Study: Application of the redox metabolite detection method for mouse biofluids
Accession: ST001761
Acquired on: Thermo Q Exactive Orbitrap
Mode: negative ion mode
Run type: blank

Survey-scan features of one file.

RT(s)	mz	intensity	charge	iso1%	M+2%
985	139.077	1.8e4	-	-	-
985	150.938	1.7e4	-	-	-
985	255.901	1.4e4	-	-	-
985	239.129	1.3e4	-	-	-
985	250.152	1.2e4	-	-	-
985	193.108	1.2e4	-	-	-
986	130.087	1.7e4	-	-	-
986	197.155	1.6e4	-	-	-
986	153.031	1.5e4	-	-	-
986	140.035	1.4e4	-	-	-
986	225.150	1.3e4	-	-	-
986	123.020	1.1e4	-	-	-
988	316.883	1.7e4	-	-	-
988	125.024	1.7e4	-	-	-
988	108.022	1.5e4	-	-	-
988	428.825	1.4e4	-	-	-
988	127.051	1.1e4	-	-	-
989	163.113	2.8e4	-	-	-
989	113.036	1.7e4	-	-	-
989	416.854	1.6e4	-	-	-
989	156.955	1.6e4	-	-	-
989	89.061	1.3e4	-	-	-
989	75.045	1.3e4	-	-	-
989	212.002	1.2e4	-	-	-
989	181.959	1.2e4	-	-	-
991	152.044	2.3e4	-	-	-
991	212.075	2.0e4	-	-	-
991	135.945	1.7e4	-	-	-
991	154.972	1.6e4	-	-	-
991	156.953	1.6e4	-	-	-
991	235.905	1.5e4	-	-	-
991	164.939	1.2e4	-	-	-
991	191.020	1.2e4	-	-	-
992	143.035	2.4e4	-	-	-
992	182.010	2.4e4	-	-	-
992	123.045	2.0e4	-	-	-
992	118.942	1.7e4	-	-	-
992	434.843	1.7e4	-	-	-
992	136.017	1.3e4	-	-	-
992	127.015	1.2e4	-	-	-
